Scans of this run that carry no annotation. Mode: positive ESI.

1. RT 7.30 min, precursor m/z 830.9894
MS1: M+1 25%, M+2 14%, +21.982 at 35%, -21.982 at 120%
426.994 [100] 830.979 [19]

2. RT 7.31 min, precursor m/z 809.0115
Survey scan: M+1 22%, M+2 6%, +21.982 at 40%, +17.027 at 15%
97.030 [45] 227.064 [5] 274.968 [16] 292.979 [9] 307.029 [17] 405.004 [100] 484.995 [23] 501.020 [6] 501.045 [7] 524.061 [4]
809.005 [23]

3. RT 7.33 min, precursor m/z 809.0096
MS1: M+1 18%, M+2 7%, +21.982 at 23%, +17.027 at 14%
97.027 [36] 274.977 [12] 292.984 [11] 307.029 [9] 405.013 [100] 484.980 [28] 501.026 [7] 809.008 [23]

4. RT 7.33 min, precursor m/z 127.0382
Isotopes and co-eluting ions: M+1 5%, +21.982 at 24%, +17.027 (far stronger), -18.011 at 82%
41.037 [50] 43.019 [50] 53.037 [50] 63.021 [50] 80.978 [100] 81.031 [100] 84.079 [50]

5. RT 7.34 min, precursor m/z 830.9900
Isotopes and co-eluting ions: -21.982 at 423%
204.088 [6] 426.991 [100] 830.999 [13]

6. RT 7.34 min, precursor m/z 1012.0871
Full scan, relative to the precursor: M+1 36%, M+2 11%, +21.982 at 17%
186.072 [5] 204.086 [100] 405.004 [8] 484.977 [5] 608.077 [31] 809.000 [92] 1012.099 [5]

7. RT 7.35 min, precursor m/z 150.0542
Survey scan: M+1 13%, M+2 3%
109.030 [100]

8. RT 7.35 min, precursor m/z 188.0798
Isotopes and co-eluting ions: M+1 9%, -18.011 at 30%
55.055 [33] 68.048 [33] 72.047 [33] 72.080 [67] 73.023 [33] 84.078 [100] 95.010 [33] 96.041 [33] 100.068 [33] 100.078 [67]
111.030 [33] 114.087 [67] 138.051 [33] 146.063 [33]

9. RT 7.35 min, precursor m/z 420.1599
84.046 [22] 102.057 [9] 104.113 [9] 116.067 [39] 130.048 [53] 145.044 [9] 162.073 [100] 168.061 [13] 196.059 [17] 228.076 [22]
228.091 [25] 258.117 [17] 274.086 [17] 291.113 [17]

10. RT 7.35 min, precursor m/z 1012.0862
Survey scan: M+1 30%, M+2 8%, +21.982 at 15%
186.079 [7] 204.090 [100] 404.999 [10] 484.965 [6] 608.099 [34] 809.009 [99] 1012.073 [4]

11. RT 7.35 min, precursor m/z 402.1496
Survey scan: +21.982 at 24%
195.068 [50] 241.063 [25] 241.083 [100] 259.082 [25] 274.086 [25]

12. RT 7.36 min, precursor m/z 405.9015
84.075 [7] 85.079 [7] 97.027 [85] 98.033 [100] 102.051 [7] 114.039 [7] 129.101 [7] 130.083 [7] 130.104 [7] 136.061 [10]
137.064 [7] 148.112 [7] 194.098 [7] 258.142 [7]

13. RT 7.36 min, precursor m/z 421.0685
97.019 [50] 117.078 [100] 130.052 [25] 131.046 [25] 131.056 [25] 162.075 [100] 163.078 [50] 197.054 [25] 209.057 [25] 213.023 [25]
228.088 [25] 241.083 [25] 243.039 [25] 260.094 [25]

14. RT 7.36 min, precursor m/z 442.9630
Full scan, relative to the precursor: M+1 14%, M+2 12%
70.069 [100] 134.978 [50] 216.907 [50] 232.951 [50] 265.019 [50]

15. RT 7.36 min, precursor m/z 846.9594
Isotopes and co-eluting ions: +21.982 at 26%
86.096 [7] 204.084 [15] 399.964 [7] 442.975 [64] 522.891 [7] 522.939 [15] 618.931 [7] 620.925 [7] 636.959 [7] 705.296 [7]
716.898 [15] 716.932 [22] 734.927 [15] 846.963 [100]

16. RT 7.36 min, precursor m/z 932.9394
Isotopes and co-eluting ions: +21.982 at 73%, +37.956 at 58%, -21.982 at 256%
204.082 [17] 335.061 [17] 426.954 [17] 501.008 [17] 501.039 [17] 528.933 [98] 528.959 [100] 597.040 [17] 608.893 [17] 754.993 [17]
757.331 [17] 811.017 [17]

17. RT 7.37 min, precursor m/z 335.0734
80.973 [5] 81.033 [11] 85.029 [5] 98.981 [100] 109.026 [15] 127.036 [5] 173.020 [8] 261.037 [7]

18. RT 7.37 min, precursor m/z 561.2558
155.085 [33] 407.219 [33] 561.259 [100]

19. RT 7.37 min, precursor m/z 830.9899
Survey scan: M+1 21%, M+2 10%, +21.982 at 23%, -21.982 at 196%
426.991 [100] 830.983 [15]

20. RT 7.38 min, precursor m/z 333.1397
78.033 [4] 80.053 [7] 84.042 [4] 96.042 [4] 97.027 [9] 98.033 [4] 106.028 [6] 123.053 [100] 124.059 [19] 130.047 [6]
136.061 [94] 137.066 [29] 170.042 [4] 187.076 [6]

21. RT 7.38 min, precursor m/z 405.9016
69.031 [15] 84.079 [15] 97.025 [100] 98.029 [63] 99.053 [7] 113.035 [7] 114.034 [7] 123.058 [22] 123.064 [7] 129.089 [7]
130.046 [7] 130.076 [7] 136.064 [22] 194.104 [15]

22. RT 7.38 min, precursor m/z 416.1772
70.061 [100] 71.084 [100] 85.097 [50] 97.025 [50] 98.032 [50] 111.045 [50] 126.052 [50] 129.057 [100] 138.050 [50] 141.094 [50]
169.103 [50] 185.090 [50] 212.066 [50] 213.074 [50]

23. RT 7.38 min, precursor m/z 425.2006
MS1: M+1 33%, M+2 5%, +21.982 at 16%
70.063 [60] 116.075 [19] 126.050 [6] 185.093 [12] 213.074 [12] 213.087 [12] 213.126 [100] 293.126 [6] 310.142 [6]

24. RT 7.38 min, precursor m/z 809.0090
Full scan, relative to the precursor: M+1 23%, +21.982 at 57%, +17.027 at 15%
97.027 [46] 204.080 [7] 274.968 [10] 292.984 [9] 307.014 [7] 307.029 [9] 405.013 [100] 484.977 [31] 809.009 [21]

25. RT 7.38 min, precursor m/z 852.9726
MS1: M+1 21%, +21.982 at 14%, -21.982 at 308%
204.088 [10] 426.982 [7] 426.994 [7] 448.972 [100] 528.959 [36] 852.977 [60]

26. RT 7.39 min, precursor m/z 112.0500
95.055 [100]

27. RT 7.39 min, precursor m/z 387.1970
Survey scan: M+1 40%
70.067 [16] 115.079 [8] 124.995 [8] 158.074 [8] 175.114 [33] 184.076 [62] 191.042 [8] 195.101 [8] 212.136 [8] 255.136 [8]
272.144 [8] 272.174 [100] 272.188 [41] 307.029 [8]

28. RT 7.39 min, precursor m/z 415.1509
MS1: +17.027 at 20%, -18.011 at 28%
84.040 [20] 86.095 [20] 96.044 [20] 98.055 [20] 119.084 [100] 138.054 [100] 144.066 [40] 168.061 [40] 170.066 [40] 212.068 [40]
212.078 [40] 230.085 [40] 247.100 [40] 355.136 [40]

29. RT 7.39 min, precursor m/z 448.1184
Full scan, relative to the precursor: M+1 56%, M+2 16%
60.041 [14] 84.042 [7] 84.075 [7] 96.044 [14] 97.028 [14] 98.059 [7] 126.059 [28] 138.059 [35] 144.066 [35] 168.063 [28]
186.075 [100] 204.086 [83] 204.102 [21] 319.167 [14]

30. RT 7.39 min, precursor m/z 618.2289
84.036 [33] 126.048 [33] 136.067 [33] 138.054 [33] 168.067 [33] 204.098 [33] 212.076 [33] 229.080 [33] 264.034 [33] 272.077 [33]
379.126 [33] 389.969 [33] 415.137 [67] 415.149 [100]

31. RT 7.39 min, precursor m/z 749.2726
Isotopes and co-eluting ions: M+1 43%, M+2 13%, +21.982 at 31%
302.119 [33] 315.126 [100] 416.168 [33] 417.115 [33] 417.135 [33] 417.155 [33] 444.155 [67] 444.179 [33] 488.179 [100] 488.204 [67]
558.216 [33] 576.224 [33] 617.197 [33] 617.236 [33]

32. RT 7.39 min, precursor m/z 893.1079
264.040 [14] 489.104 [100] 489.126 [75] 489.157 [14]

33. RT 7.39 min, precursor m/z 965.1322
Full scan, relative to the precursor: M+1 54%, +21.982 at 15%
636.090 [100] 830.067 [10] 830.092 [14] 830.140 [5] 965.122 [50]

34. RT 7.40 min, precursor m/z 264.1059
45.032 [33] 69.037 [67] 74.060 [33] 76.036 [33] 84.047 [33] 85.031 [33] 86.097 [67] 97.036 [33] 98.052 [33] 98.098 [33]
102.053 [33] 138.059 [67] 184.082 [100] 186.964 [67]

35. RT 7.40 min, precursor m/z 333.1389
78.033 [6] 80.049 [6] 84.040 [18] 97.024 [10] 98.034 [6] 101.068 [6] 106.030 [6] 123.053 [97] 124.064 [16] 130.051 [17]
136.062 [100] 137.064 [13] 147.072 [6] 170.051 [6]

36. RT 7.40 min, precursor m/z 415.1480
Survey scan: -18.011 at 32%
70.062 [25] 108.045 [25] 119.087 [75] 123.058 [50] 126.058 [50] 138.053 [100] 157.092 [25] 170.058 [25] 212.066 [50] 230.081 [50]
243.087 [25]

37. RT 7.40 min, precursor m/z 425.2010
70.063 [22] 116.066 [9] 185.095 [9] 213.084 [8] 213.125 [100] 264.129 [6]

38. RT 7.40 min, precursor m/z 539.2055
73.031 [33] 126.058 [33] 144.062 [33] 186.072 [100] 204.078 [67] 204.090 [33] 213.121 [33] 264.031 [33] 335.058 [33] 360.036 [33]
400.245 [33] 489.117 [33]

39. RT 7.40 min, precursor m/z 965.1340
136.061 [6] 636.086 [100] 830.087 [12] 830.108 [5] 947.107 [5] 965.148 [44]

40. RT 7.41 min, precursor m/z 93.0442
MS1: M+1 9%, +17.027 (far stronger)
66.037 [100] 93.045 [100]

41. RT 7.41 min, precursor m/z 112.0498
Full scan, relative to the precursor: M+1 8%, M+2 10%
40.021 [100] 43.034 [50] 68.051 [50] 82.044 [50] 82.052 [50] 95.022 [100] 95.059 [50] 97.064 [50]

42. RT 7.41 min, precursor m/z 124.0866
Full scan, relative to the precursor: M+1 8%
42.033 [100] 56.049 [100] 66.030 [50] 80.052 [100] 81.048 [50] 83.057 [50] 96.074 [100] 124.083 [50]

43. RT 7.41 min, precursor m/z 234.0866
56.048 [11] 57.036 [4] 78.032 [4] 80.048 [9] 83.039 [4] 84.044 [11] 86.095 [7] 98.988 [4] 106.018 [4] 106.029 [7]
110.064 [4] 123.053 [100] 124.998 [7]

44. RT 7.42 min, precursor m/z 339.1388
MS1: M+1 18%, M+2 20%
55.050 [13] 69.068 [13] 96.044 [26] 98.053 [13] 109.036 [13] 123.052 [13] 126.045 [13] 126.063 [13] 136.064 [100] 138.043 [13]
138.058 [40] 144.061 [26] 156.081 [13] 184.068 [13]

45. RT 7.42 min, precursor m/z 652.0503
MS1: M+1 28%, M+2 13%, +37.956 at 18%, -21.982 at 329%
136.066 [5] 152.045 [5] 152.061 [10] 328.007 [5] 336.952 [8] 351.004 [8] 368.989 [5] 369.013 [10] 448.984 [100]

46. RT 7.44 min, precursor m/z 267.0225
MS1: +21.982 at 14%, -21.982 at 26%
110.069 [33] 119.004 [33] 120.962 [100] 177.106 [33]

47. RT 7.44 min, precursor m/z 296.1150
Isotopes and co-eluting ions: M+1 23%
56.048 [36] 59.051 [9] 74.025 [18] 74.058 [9] 75.047 [9] 84.039 [9] 87.037 [18] 97.025 [9] 101.054 [9] 102.053 [100]
103.014 [9] 104.098 [9] 145.025 [9] 184.066 [18]

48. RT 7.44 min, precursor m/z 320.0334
97.028 [50] 167.046 [50] 199.005 [50] 230.975 [50] 263.016 [50] 275.014 [100]

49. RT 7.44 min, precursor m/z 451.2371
84.040 [13] 84.082 [13] 102.053 [7] 126.050 [20] 129.099 [33] 138.050 [13] 144.069 [20] 147.119 [13] 186.074 [13] 186.081 [13]
204.090 [20] 230.137 [20] 248.164 [100] 451.232 [13]

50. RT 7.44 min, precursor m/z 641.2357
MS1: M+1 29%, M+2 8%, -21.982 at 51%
70.069 [1] 97.024 [3] 123.056 [1] 204.074 [1] 204.086 [1] 397.158 [7] 397.178 [3] 397.195 [3] 480.186 [6] 508.192 [3]
623.234 [4] 639.238 [3] 639.266 [3] 641.233 [100]

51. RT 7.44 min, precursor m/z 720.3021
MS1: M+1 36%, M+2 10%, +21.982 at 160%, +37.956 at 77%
204.084 [37] 316.107 [74] 316.125 [37] 387.141 [92] 387.155 [100] 387.177 [55] 486.206 [74] 486.225 [55] 486.244 [55] 641.236 [55]
702.284 [55] 702.314 [55] 702.336 [37] 720.303 [37]

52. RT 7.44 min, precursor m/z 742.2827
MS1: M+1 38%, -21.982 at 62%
426.962 [2] 427.011 [2] 498.221 [2] 641.215 [2] 641.261 [2] 724.272 [2] 738.072 [2] 739.956 [4] 739.986 [2] 742.285 [100]

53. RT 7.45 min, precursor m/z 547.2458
70.067 [3] 120.078 [3] 121.083 [3] 136.069 [3] 158.101 [7] 175.122 [3] 213.107 [3] 276.122 [3] 355.115 [3] 512.213 [3]
529.230 [3] 545.550 [3] 547.248 [100]

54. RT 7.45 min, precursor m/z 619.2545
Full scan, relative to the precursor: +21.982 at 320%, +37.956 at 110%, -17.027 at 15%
143.118 [9] 171.112 [9] 288.112 [18] 288.124 [9] 316.105 [90] 369.153 [18] 387.152 [100] 397.214 [9] 458.214 [9] 486.194 [18]
486.215 [18] 570.776 [9]

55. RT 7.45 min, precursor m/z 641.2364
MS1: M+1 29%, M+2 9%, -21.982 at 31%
70.061 [1] 120.078 [1] 204.080 [1] 397.178 [5] 442.194 [1] 480.177 [1] 480.201 [1] 480.223 [1] 504.164 [1] 508.182 [2]
508.207 [3] 508.223 [1] 623.231 [2] 641.236 [100]

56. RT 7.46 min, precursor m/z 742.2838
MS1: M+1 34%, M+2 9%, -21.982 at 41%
70.063 [3] 269.079 [3] 357.167 [3] 498.206 [3] 623.213 [3] 623.238 [6] 724.291 [3] 724.336 [3] 737.813 [3] 742.281 [100]

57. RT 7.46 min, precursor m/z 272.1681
70.070 [40] 83.051 [20] 98.981 [20] 110.071 [100] 110.080 [20] 111.078 [60] 116.069 [20] 123.967 [20] 137.084 [20] 138.976 [20]
150.981 [60] 165.991 [40] 168.010 [40] 175.114 [40]

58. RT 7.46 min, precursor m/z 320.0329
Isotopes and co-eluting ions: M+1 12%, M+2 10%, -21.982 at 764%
70.060 [50] 100.073 [50] 152.033 [50] 167.048 [50] 199.011 [50] 199.988 [50] 201.022 [50] 275.003 [100] 320.034 [100]

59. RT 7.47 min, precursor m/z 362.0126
70.068 [50] 72.081 [100] 84.078 [50] 86.100 [100] 105.057 [50] 129.094 [50] 134.987 [50] 136.067 [50] 150.005 [50] 150.057 [50]
150.078 [100] 187.106 [100] 212.064 [50] 224.086 [50]

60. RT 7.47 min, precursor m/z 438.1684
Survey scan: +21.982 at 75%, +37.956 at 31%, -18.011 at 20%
60.039 [33] 89.063 [67] 126.047 [100] 126.058 [100] 144.067 [67] 148.060 [67] 186.068 [67] 186.083 [100] 204.078 [67] 217.083 [67]
235.077 [67] 235.100 [100] 239.160 [67] 276.160 [100]

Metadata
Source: Homo sapiens
Mass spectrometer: ABI Sciex 6600 TripleTOF
Strain: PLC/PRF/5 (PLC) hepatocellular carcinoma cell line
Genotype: wild type
Material: Cultured cells
This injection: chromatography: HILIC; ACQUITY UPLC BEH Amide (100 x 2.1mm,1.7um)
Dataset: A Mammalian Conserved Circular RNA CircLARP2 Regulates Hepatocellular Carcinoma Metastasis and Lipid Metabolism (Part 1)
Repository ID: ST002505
